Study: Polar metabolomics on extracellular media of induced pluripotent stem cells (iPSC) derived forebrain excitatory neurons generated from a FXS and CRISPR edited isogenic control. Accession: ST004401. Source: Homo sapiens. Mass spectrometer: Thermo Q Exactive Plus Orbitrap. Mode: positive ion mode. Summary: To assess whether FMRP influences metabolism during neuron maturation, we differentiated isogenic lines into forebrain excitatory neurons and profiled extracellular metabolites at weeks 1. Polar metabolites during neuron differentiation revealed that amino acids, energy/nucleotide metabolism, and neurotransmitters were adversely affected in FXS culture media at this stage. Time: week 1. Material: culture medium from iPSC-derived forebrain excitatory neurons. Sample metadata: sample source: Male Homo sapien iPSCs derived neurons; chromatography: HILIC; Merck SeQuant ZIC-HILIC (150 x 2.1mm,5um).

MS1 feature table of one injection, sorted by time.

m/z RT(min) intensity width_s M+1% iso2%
105.070 2.02 2.5e5 10 - -
121.101 2.02 1.5e5 26 - -
109.101 2.02 1.4e5 7 - -
392.253 2.02 6.6e4 6 - -
119.049 2.02 6.3e4 52 - -
149.096 2.02 5.8e4 14 - -
95.086 2.04 1.9e5 6 - -
258.243 2.04 1.4e5 6 - -
195.138 2.04 9.6e4 6 - -
206.133 2.06 1.5e5 11 - -
213.016 2.06 1.4e5 14 - -
206.118 2.09 2.4e5 17 - -
109.051 2.09 2.1e5 7 - -
104.475 2.11 4.4e5 8 - -
160.062 2.11 4.2e5 10 - -
195.005 2.11 3.7e5 11 - -
104.362 2.11 3.6e5 8 - -
469.819 2.11 3.4e5 14 - -
117.786 2.11 2.1e5 11 - -
101.060 2.11 1.3e5 24 - -
121.065 2.11 1.2e5 10 - -
123.117 2.11 8.7e4 27 - -
508.100 2.13 4.7e5 7 - -
71.049 2.13 3.8e5 13 - -
470.471 2.13 3.2e5 13 - -
983.242 2.13 2.5e5 23 - -
332.280 2.13 1.3e5 8 - -
97.026 2.16 3.2e5 13 - -
137.046 2.16 2.1e5 10 - -
149.000 2.16 1.8e5 8 - -
74.605 2.16 1.1e5 14 - -
240.180 2.18 4.5e5 10 - -
223.154 2.20 1.5e5 7 - -
456.129 2.23 3.1e5 9 - -
119.086 2.23 1.8e5 9 - -
111.081 2.23 1.6e5 7 - -
97.065 2.25 2.1e5 24 - -
400.244 2.25 1.2e5 76 - -
336.201 2.25 1.2e5 4 - -
95.086 2.25 1.2e5 10 - -
99.044 2.25 1.1e5 10 - -
105.070 2.25 9.2e4 20 - -
183.102 2.25 9.0e4 19 - -
681.231 2.27 2.7e5 23 - -
115.076 2.27 1.2e5 21 - -
514.108 2.27 1.2e5 16 - -
383.217 2.27 1.2e5 17 - -
155.107 2.27 7.9e4 13 - -
236.128 2.30 3.5e5 10 20 -
288.253 2.30 3.2e5 10 14 -
166.086 2.30 2.7e5 13 - -
258.243 2.30 2.1e5 11 - -
458.143 2.30 1.7e5 9 - -
272.258 2.30 1.5e5 9 - -
476.306 2.30 1.3e5 7 - -
353.047 2.30 1.1e5 11 - -
486.139 2.30 8.5e4 9 - -
520.333 2.30 7.7e4 6 - -
238.199 2.30 7.2e4 43 - -
228.196 2.30 5.7e4 13 - -
135.117 2.30 3.8e4 11 - -
120.081 2.32 3.7e5 13 - -
442.112 2.32 2.7e5 9 - -
703.212 2.32 1.1e5 11 - -
72.045 2.32 7.7e4 23 - -
558.196 2.32 5.7e4 6 - -
244.190 2.35 2.4e5 9 - -
136.087 2.35 2.1e5 9 - -
154.053 2.35 1.9e5 26 - -
432.280 2.35 1.8e5 7 - -
174.149 2.35 1.5e5 13 - -
984.245 2.35 9.8e4 11 - -
150.091 2.35 7.1e4 13 - -
206.154 2.35 6.9e4 55 - -
778.283 2.37 3.2e5 6 - -
304.248 2.37 2.9e5 10 15 -
800.266 2.37 1.2e5 6 - -
202.144 2.37 1.2e5 11 - -
262.237 2.37 1.1e5 7 - -
163.112 2.37 8.5e4 157 - -
156.138 2.37 6.8e4 19 - -
283.165 2.37 4.2e4 10 - -
869.237 2.39 2.6e5 9 46 -
388.254 2.39 1.9e5 10 - -
347.103 2.39 1.5e5 9 - -
313.176 2.39 1.3e5 27 - -
165.031 2.39 1.3e5 9 - -
354.205 2.39 1.1e5 7 - -
172.112 2.39 5.7e4 17 - -
176.035 2.39 5.2e4 24 - -
244.059 2.42 2.2e5 22 - -
152.071 2.42 1.9e5 12 - -
891.219 2.42 1.8e5 9 47 -
567.163 2.42 1.8e5 12 - -
240.232 2.42 1.4e5 9 - -
400.066 2.42 1.4e5 6 - -
365.207 2.42 1.3e5 79 - -
279.170 2.42 9.7e4 11 - -
144.927 2.42 9.2e4 13 - -
236.164 2.42 7.1e4 13 - -
327.201 2.42 6.4e4 7 - -
135.081 2.42 6.3e4 70 - -
111.044 2.42 5.9e4 24 - -
441.128 2.42 5.9e4 6 - -
149.096 2.42 5.2e4 12 - -
172.169 2.42 4.3e4 10 - -
127.123 2.44 4.1e5 40 - -
799.195 2.44 2.8e5 7 - -
344.228 2.44 2.4e5 7 - -
245.186 2.44 1.5e5 9 - -
142.086 2.44 1.4e5 36 - -
468.128 2.44 1.3e5 10 - -
198.112 2.44 1.3e5 59 - -
265.154 2.44 1.3e5 9 - -
201.160 2.44 1.2e5 33 - -
196.119 2.44 9.5e4 7 - -
226.012 2.44 6.9e4 26 - -
110.072 2.47 4.9e5 14 - -
306.264 2.47 4.4e5 7 - -
300.201 2.47 2.3e5 6 - -
283.175 2.47 2.2e5 7 - -
460.159 2.47 1.6e5 10 - -
188.071 2.47 1.5e5 6 - -
188.128 2.47 1.0e5 12 - -
205.097 2.47 1.0e5 12 - -
200.128 2.47 9.1e4 14 - -
152.107 2.47 5.6e4 19 - -
166.123 2.47 4.6e4 33 - -
193.134 2.49 3.1e5 169 17 -
231.170 2.49 2.4e5 9 - -
302.196 2.49 1.5e5 7 - -
222.112 2.49 1.4e5 9 - -
256.175 2.49 1.2e5 7 - -
126.091 2.49 1.2e5 154 - -
265.129 2.49 1.2e5 7 - -
212.128 2.49 1.1e5 9 - -
138.091 2.49 1.1e5 22 - -
140.107 2.49 1.0e5 49 - -
284.197 2.49 9.7e4 16 - -
242.175 2.49 5.8e4 6 - -
313.096 2.49 5.7e4 6 - -
218.139 2.49 4.6e4 10 - -
147.080 2.49 4.4e4 30 - -
261.121 2.51 1.1e5 20 - -
261.131 2.51 1.1e5 9 - -
118.090 2.51 7.9e4 22 - -
405.199 2.51 7.6e4 45 - -
298.100 2.51 6.8e4 9 - -
135.092 2.51 5.9e4 36 - -
170.117 2.51 5.5e4 14 - -
207.017 2.51 5.2e4 10 - -
208.097 2.51 5.1e4 12 - -
139.988 2.51 4.8e4 20 - -
105.074 2.51 4.5e4 11 - -
335.196 2.51 3.7e4 10 - -
72.081 2.54 4.4e5 69 - -
563.222 2.54 3.7e5 10 22 -
283.111 2.54 3.3e5 10 27 -
444.065 2.54 1.6e5 65 - -
220.083 2.54 1.2e5 82 - -
208.110 2.54 1.1e5 20 - -
235.080 2.54 9.7e4 22 - -
212.105 2.54 7.7e4 16 - -
89.060 2.54 7.6e4 13 - -
274.165 2.54 6.7e4 45 - -
99.067 2.54 6.5e4 12 - -
160.097 2.54 5.8e4 13 - -
82.066 2.54 5.4e4 24 - -
133.097 2.54 4.8e4 12 - -
220.061 2.54 4.2e4 22 - -
136.087 2.56 2.9e5 17 - -
178.072 2.56 2.5e5 112 - -
145.134 2.56 2.2e5 149 - -
241.154 2.56 1.6e5 159 - -
206.113 2.56 1.5e5 14 - -
216.066 2.56 1.4e5 33 - -
217.104 2.56 1.4e5 19 - -
320.135 2.56 1.3e5 35 - -
211.180 2.56 1.2e5 47 - -
152.057 2.56 1.2e5 7 - -
185.201 2.56 1.0e5 26 - -
118.091 2.56 9.8e4 13 - -
210.112 2.56 8.4e4 40 - -
169.097 2.56 8.2e4 154 - -
151.073 2.56 7.5e4 139 - -
183.113 2.56 6.1e4 137 - -
302.125 2.56 6.0e4 16 - -
194.104 2.56 4.9e4 11 - -
187.108 2.56 4.9e4 23 - -
125.038 2.56 4.8e4 7 - -
83.061 2.59 4.7e5 26 - -
130.086 2.59 2.1e5 150 - -
281.107 2.59 9.0e4 22 - -
98.097 2.59 7.8e4 36 - -
182.190 2.59 7.2e4 111 - -
112.040 2.59 6.1e4 32 - -
158.081 2.59 5.1e4 17 - -
154.123 2.59 5.1e4 23 - -
144.048 2.61 1.1e5 11 - -
126.078 2.61 6.0e4 12 - -
634.174 2.61 5.7e4 46 - -
224.092 2.61 5.2e4 11 - -
159.149 2.61 4.5e4 9 - -
173.071 2.63 2.2e5 16 - -
144.113 2.63 5.6e4 10 - -
192.102 2.63 5.5e4 11 - -
196.080 2.63 5.1e4 20 - -
100.024 2.66 2.2e5 45 - -
373.099 2.66 1.3e5 30 - -
282.137 2.66 9.1e4 59 - -
265.112 2.66 8.2e4 29 - -
213.094 2.66 7.3e4 68 - -
170.081 2.66 6.8e4 26 - -
91.095 2.66 6.6e4 33 - -
399.844 2.66 5.8e4 40 - -
217.154 2.66 5.3e4 20 - -
230.067 2.66 4.7e4 32 - -
86.097 2.68 4.6e5 36 - -
330.059 2.68 3.3e5 52 - -
478.079 2.68 1.8e5 49 - -
225.131 2.68 1.5e5 45 - -
155.118 2.68 1.3e5 36 - -
214.099 2.68 1.3e5 23 - -
137.071 2.68 9.8e4 42 - -
353.207 2.68 7.3e4 81 - -
318.077 2.68 6.1e4 36 - -
111.075 2.68 5.9e4 14 - -
198.124 2.68 5.7e4 19 - -
254.175 2.68 5.7e4 55 - -
125.090 2.68 4.8e4 11 - -
132.089 2.68 4.7e4 26 - -
158.986 2.68 4.0e4 13 - -
280.121 2.71 3.1e5 72 - -
125.071 2.71 3.0e5 46 - -
249.134 2.71 1.0e5 26 - -
232.083 2.71 6.4e4 94 - -
487.027 2.71 5.4e4 29 - -
230.139 2.71 5.0e4 30 - -
400.362 2.71 4.6e4 19 - -
400.080 2.73 4.4e5 29 - -
160.076 2.73 3.9e5 14 15 -
403.110 2.73 1.9e5 45 - -
228.123 2.73 7.9e4 24 - -
189.113 2.73 6.9e4 49 - -
156.102 2.73 5.7e4 24 - -
114.111 2.73 4.9e4 16 - -
222.116 2.75 1.6e5 60 - -
400.144 2.75 1.0e5 22 - -
155.093 2.75 6.7e4 33 - -
212.139 2.75 5.0e4 11 - -
823.182 2.75 4.9e4 19 - -
158.154 2.78 2.8e5 128 - -
172.133 2.78 1.1e5 153 - -
118.091 2.78 7.2e4 14 - -
197.128 2.78 5.7e4 71 - -
206.093 2.80 2.4e5 16 - -
154.053 2.80 2.0e5 9 - -
340.152 2.80 1.4e5 26 - -
360.128 2.80 1.3e5 23 - -
167.118 2.80 1.0e5 24 - -
178.114 2.80 1.0e5 27 - -
118.082 2.80 9.9e4 37 - -
212.084 2.80 9.9e4 10 - -
146.081 2.80 7.1e4 42 - -
132.056 2.80 6.7e4 43 - -
259.190 2.80 6.2e4 46 - -
131.126 2.80 6.1e4 29 - -
206.067 2.80 5.3e4 19 - -
172.170 2.80 4.8e4 9 - -
159.100 2.80 4.8e4 12 - -
208.104 2.80 4.5e4 22 - -
95.086 2.80 4.1e4 10 - -
83.061 2.83 4.7e5 11 - -
208.110 2.83 1.3e5 17 - -
136.056 2.83 1.1e5 13 - -
174.055 2.83 7.8e4 30 - -
159.149 2.83 7.5e4 10 - -
302.103 2.85 7.5e4 43 - -
168.102 2.85 5.0e4 26 - -
212.176 2.85 4.2e4 9 - -
192.138 2.87 2.8e5 45 - -
128.082 2.87 1.7e5 36 - -
161.096 2.87 1.1e5 49 - -
844.161 2.87 9.5e4 55 - -
142.123 2.87 8.9e4 47 - -
264.157 2.87 8.4e4 36 - -
202.072 2.87 7.8e4 104 - -
161.082 2.87 6.0e4 32 - -
232.119 2.87 5.9e4 10 - -
156.113 2.87 4.4e4 9 - -
98.983 2.87 4.0e4 13 - -
821.177 2.90 4.2e5 49 39 -
206.113 2.90 1.6e5 11 - -
157.076 2.90 9.6e4 11 - -
212.106 2.90 7.6e4 63 - -
179.120 2.90 6.8e4 33 - -
71.061 2.90 4.6e4 30 - -
111.075 2.90 4.4e4 9 - -
157.989 2.90 4.2e4 10 - -
207.088 2.90 4.1e4 14 - -
192.102 2.90 3.9e4 10 - -
205.091 2.90 3.7e4 16 - -
170.165 2.92 9.7e4 46 - -
132.044 2.92 9.2e4 13 - -
401.132 2.92 7.1e4 17 - -
424.089 2.92 6.0e4 10 - -
165.139 2.92 4.8e4 37 - -
302.125 2.92 4.3e4 9 - -
248.078 2.95 7.9e4 60 - -
245.150 2.95 5.0e4 24 - -
236.164 2.95 4.6e4 23 - -
198.079 2.97 1.7e5 40 - -
179.064 2.97 1.6e5 163 - -
130.065 2.97 7.5e4 17 - -
206.139 2.97 7.2e4 7 - -
71.049 2.97 6.5e4 27 - -
171.117 2.97 5.1e4 40 - -
221.115 2.97 4.9e4 9 - -
224.093 2.97 4.8e4 10 - -
416.373 2.97 4.7e4 20 - -
104.037 2.99 5.3e4 10 - -
211.144 2.99 4.7e4 14 - -
126.078 3.02 4.6e5 12 - -
161.071 3.02 7.2e4 20 - -
423.182 3.02 6.5e4 52 - -
207.112 3.02 5.9e4 33 - -
73.311 3.02 5.9e4 7 - -
152.107 3.02 4.7e4 20 - -
155.069 3.04 9.9e4 19 - -
109.101 3.04 5.3e4 20 - -
164.107 3.04 4.6e4 10 - -
158.986 3.04 3.1e4 10 - -
423.087 3.06 2.4e5 55 - -
159.113 3.06 1.8e5 159 - -
114.055 3.06 1.1e5 160 - -
257.149 3.06 8.8e4 72 - -
175.144 3.06 5.5e4 9 - -
224.105 3.09 2.2e5 17 - -
435.201 3.09 5.9e4 7 - -
73.312 3.09 5.4e4 10 - -
388.341 3.09 5.3e4 7 - -
192.077 3.09 5.1e4 19 - -
135.092 3.09 5.0e4 42 - -
175.090 3.09 4.9e4 14 - -
163.133 3.09 3.9e4 14 - -
126.078 3.11 3.6e5 10 - -
122.060 3.11 4.5e4 9 - -
204.088 3.14 3.7e5 123 - -
125.107 3.14 3.3e5 160 - -
149.082 3.14 2.0e5 47 - -
181.108 3.14 2.0e5 36 - -
171.185 3.14 1.7e5 26 - -
108.081 3.14 1.3e5 79 - -
178.116 3.14 1.0e5 16 - -
214.144 3.14 9.2e4 85 - -
169.108 3.14 9.1e4 58 - -
147.055 3.14 8.5e4 69 - -
400.028 3.14 8.0e4 14 - -
400.058 3.14 7.9e4 22 - -
118.082 3.14 7.9e4 22 - -
208.110 3.14 7.1e4 24 - -
241.986 3.14 6.7e4 12 - -
140.071 3.14 6.3e4 59 - -
71.050 3.14 6.3e4 19 - -
125.090 3.14 5.0e4 36 - -
236.164 3.14 5.0e4 27 - -
368.425 3.14 4.8e4 13 - -
196.080 3.14 4.5e4 7 - -
137.071 3.16 1.1e5 97 - -
88.113 3.16 7.7e4 35 - -
206.117 3.16 6.7e4 12 - -
181.097 3.16 6.5e4 110 - -
178.109 3.18 2.5e5 26 - -
124.052 3.18 1.2e5 9 - -
174.112 3.18 8.3e4 79 - -
118.091 3.18 8.1e4 6 - -
128.090 3.18 6.1e4 133 - -
178.086 3.18 5.9e4 65 - -
115.076 3.18 4.3e4 14 - -
283.165 3.18 4.2e4 16 - -
194.067 3.18 3.6e4 13 - -
283.122 3.21 1.1e5 42 - -
114.074 3.21 6.2e4 11 - -
250.107 3.21 6.0e4 17 - -
204.124 3.21 5.1e4 7 - -
194.092 3.21 4.6e4 11 - -
187.116 3.23 2.7e5 40 - -
192.088 3.23 9.4e4 127 - -
146.060 3.23 8.9e4 26 - -
144.138 3.23 5.2e4 43 - -
180.077 3.23 4.3e4 11 - -
200.093 3.23 3.7e4 7 - -
79.022 3.26 4.0e5 16 - -
202.180 3.26 3.0e5 114 19 -
220.108 3.26 2.7e5 24 - -
176.118 3.26 1.4e5 26 - -
202.144 3.26 9.4e4 32 - -
400.144 3.26 8.3e4 10 - -
209.128 3.26 7.0e4 149 - -
132.089 3.26 6.5e4 17 - -
